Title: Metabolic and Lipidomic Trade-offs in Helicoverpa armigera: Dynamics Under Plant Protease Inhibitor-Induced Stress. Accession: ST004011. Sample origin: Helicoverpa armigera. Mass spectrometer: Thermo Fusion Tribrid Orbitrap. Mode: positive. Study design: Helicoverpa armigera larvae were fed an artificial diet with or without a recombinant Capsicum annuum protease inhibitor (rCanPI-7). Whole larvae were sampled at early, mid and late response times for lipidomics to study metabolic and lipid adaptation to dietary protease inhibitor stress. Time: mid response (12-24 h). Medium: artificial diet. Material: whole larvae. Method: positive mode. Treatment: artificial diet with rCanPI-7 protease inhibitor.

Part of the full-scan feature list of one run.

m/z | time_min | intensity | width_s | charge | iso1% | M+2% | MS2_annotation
562.519 | 11.53 | 6.4e6 | 12 | 1 | 39 | 9 |
752.559 | 11.53 | 5.3e6 | 10 | 1 | 45 | - |
751.573 | 11.53 | 2.2e6 | 14 | 1 | 32 | 106 | C41H81N2NaO6P+
728.603 | 11.53 | 2.2e6 | 12 | - | - | - |
802.597 | 11.53 | 1.8e6 | 14 | 1 | 57 | 17 |
746.612 | 11.53 | 1.5e6 | 14 | - | - | - |
729.591 | 11.56 | 9.8e7 | 10 | 1 | 47 | 11 | C41H82N2O6P+
608.525 | 11.56 | 6.3e6 | 14 | 1 | 43 | - |
759.599 | 11.56 | 3.6e6 | 12 | 1 | 49 | 16 |
578.514 | 11.56 | 1.4e6 | 15 | 1 | 29 | - |
744.554 | 11.59 | 1.8e8 | 12 | 1 | 46 | 11 |
634.541 | 11.59 | 1.4e8 | 8 | 1 | 43 | 9 |
772.585 | 11.59 | 5.4e7 | 15 | 1 | 49 | 13 | C43H82NO8P [M+H]+
770.570 | 11.59 | 7.2e6 | 17 | 1 | 59 | - | C43H81NO8P+
639.496 | 11.59 | 6.8e6 | 14 | 1 | 42 | 14 |
766.536 | 11.59 | 5.6e6 | 15 | 1 | 42 | - |
617.514 | 11.59 | 4.1e6 | 8 | 1 | 43 | - |
337.273 | 11.59 | 1.8e6 | 7 | - | - | - |
599.504 | 11.59 | 1.7e6 | 10 | - | - | - |
279.232 | 11.62 | 4.6e6 | 17 | 1 | 22 | - | C18H31O2+
752.603 | 11.62 | 1.7e6 | 13 | 1 | 35 | - |
207.101 | 11.64 | 5.9e6 | 7 | - | - | - |
473.378 | 11.64 | 3.0e6 | 8 | - | - | - |
490.391 | 11.64 | 1.9e6 | 9 | - | - | - |
794.566 | 11.64 | 1.2e6 | 31 | - | - | - |
603.535 | 11.64 | 1.2e6 | 14 | - | - | - |
490.426 | 11.67 | 1.3e9 | 13 | 1 | 34 | 6 | C31H56NO3+
473.399 | 11.67 | 5.4e8 | 13 | 1 | 33 | 6 |
962.817 | 11.67 | 1.9e8 | 12 | 1 | 68 | 24 | C62H108NO6+
568.566 | 11.67 | 1.1e8 | 10 | 1 | 39 | 7 | C36H74NO3+
518.457 | 11.67 | 6.3e6 | 13 | 1 | 31 | 12 |
495.380 | 11.67 | 2.2e6 | 8 | - | - | - |
511.355 | 11.67 | 2.0e6 | 12 | - | - | - | C31H52KO3+
490.405 | 11.70 | 8.4e6 | 13 | 1 | 35 | - |
517.436 | 11.70 | 2.7e6 | 13 | 1 | 47 | - |
490.409 | 11.73 | 6.0e6 | 13 | - | - | - |
490.399 | 11.73 | 3.0e6 | 12 | - | - | - |
540.535 | 11.73 | 2.7e6 | 15 | - | - | - |
749.618 | 11.73 | 2.0e6 | 17 | 1 | 69 | - |
799.604 | 11.73 | 1.6e6 | 22 | - | - | - |
541.539 | 11.73 | 1.6e6 | 10 | - | - | - |
490.459 | 11.73 | 1.5e6 | 15 | - | - | - |
516.441 | 11.73 | 1.2e6 | 13 | - | - | - |
732.555 | 11.76 | 2.3e6 | 12 | - | - | - |
537.536 | 11.76 | 1.6e6 | 7 | 1 | 39 | - |
782.568 | 11.78 | 1.2e7 | 15 | 1 | 49 | - | C42H82NNaO8P+
594.582 | 11.78 | 6.9e6 | 12 | 1 | 42 | 10 | C38H76NO3+
734.570 | 11.81 | 9.9e6 | 12 | 1 | 46 | 13 |
798.601 | 11.81 | 2.6e6 | 22 | - | - | - | C45H85NO8P+
760.544 | 11.81 | 1.9e6 | 13 | - | - | - |
719.607 | 11.81 | 1.2e6 | 15 | - | - | - |
760.585 | 11.84 | 3.4e8 | 17 | 1 | 46 | 12 | C42H82NO8P [M+H]+
1152.872 | 11.84 | 4.4e7 | 8 | 1 | 78 | 36 |
564.535 | 11.84 | 1.7e6 | 10 | 1 | 46 | - |
708.512 | 11.84 | 1.3e6 | 10 | 1 | 62 | - |
731.606 | 11.87 | 2.3e8 | 17 | 1 | 46 | 11 | C41H84N2O6P+
663.454 | 11.87 | 9.2e7 | 14 | 1 | 46 | 11 |
680.480 | 11.87 | 6.8e7 | 14 | 1 | 48 | 12 |
773.617 | 11.87 | 9.6e6 | 18 | 1 | 55 | 15 |
546.524 | 11.87 | 6.3e6 | 12 | 1 | 35 | 9 | C36H68NO2+
753.588 | 11.87 | 5.8e6 | 15 | 1 | 37 | 11 | C41H83N2NaO6P+
762.620 | 11.87 | 2.2e6 | 15 | - | - | - |
582.546 | 11.87 | 2.0e6 | 15 | 1 | 57 | - |
685.436 | 11.87 | 1.5e6 | 14 | 1 | 50 | - |
728.559 | 11.98 | 6.4e7 | 12 | 1 | 47 | - | C41H79NO7P+
812.616 | 11.98 | 3.4e7 | 20 | 1 | 48 | 13 | C46H87NO8P+
808.583 | 11.98 | 1.7e7 | 31 | 1 | 46 | - |
786.558 | 11.98 | 5.3e6 | 22 | 1 | 45 | 6 |
743.606 | 11.98 | 4.2e6 | 17 | 1 | 28 | - | SM 37:2;O2, C42H83N2O6P [M+H]+
786.645 | 11.98 | 4.1e6 | 22 | - | - | - |
786.546 | 11.98 | 2.2e6 | 20 | - | - | - |
761.619 | 11.98 | 2.1e6 | 13 | - | - | - |
750.541 | 11.98 | 2.1e6 | 12 | 1 | 62 | - |
809.085 | 11.98 | 1.2e6 | 8 | - | - | - |
786.601 | 12.01 | 8.5e8 | 22 | 1 | 48 | 13 | C44H85NO8P+
610.541 | 12.04 | 4.9e7 | 14 | 1 | 42 | 8 |
786.657 | 12.04 | 1.6e6 | 24 | 1 | 47 | - |
676.551 | 12.04 | 1.3e6 | 15 | 1 | 59 | - |
730.576 | 12.06 | 2.4e7 | 14 | 1 | 47 | - | C41H81NO7P+
650.536 | 12.06 | 1.6e6 | 14 | 1 | 42 | - | C39H68O6 [M+NH4]+
787.647 | 12.06 | 1.5e6 | 24 | - | - | - |
313.274 | 12.06 | 1.3e6 | 14 | - | - | - | C19H37O3+
563.504 | 12.06 | 1.2e6 | 25 | - | - | - |
619.530 | 12.09 | 3.1e6 | 14 | 1 | 42 | 9 |
584.562 | 12.09 | 2.4e6 | 14 | 1 | 37 | - |
575.503 | 12.09 | 1.6e6 | 15 | 1 | 45 | - | C37H68O5 [M+H-H2O]+
615.496 | 12.12 | 2.8e6 | 19 | 1 | 39 | - |
752.557 | 12.12 | 1.2e6 | 17 | - | - | - |
636.556 | 12.15 | 1.2e8 | 14 | 1 | 42 | 10 | DG 36:3, C39H70O5 [M+NH4]+
746.570 | 12.15 | 2.7e7 | 15 | 1 | 47 | - |
780.652 | 12.15 | 4.1e6 | 10 | 1 | 44 | 23 |
601.519 | 12.15 | 3.3e6 | 14 | 1 | 47 | - |
732.581 | 12.15 | 2.7e6 | 15 | - | - | - |
337.274 | 12.15 | 2.0e6 | 17 | 1 | 28 | - | C21H37O3+
339.289 | 12.15 | 1.6e6 | 14 | - | - | - |
566.551 | 12.18 | 2.7e7 | 12 | 1 | 36 | 6 | C36H72NO3+
548.540 | 12.18 | 1.1e7 | 10 | 1 | 35 | 7 |
754.575 | 12.18 | 7.8e6 | 12 | 1 | 52 | - | C43H81NO7P+
641.512 | 12.18 | 6.5e6 | 19 | 1 | 46 | 10 | C39H70O5 [M+Na]+
590.551 | 12.18 | 4.8e6 | 12 | 1 | 37 | - |
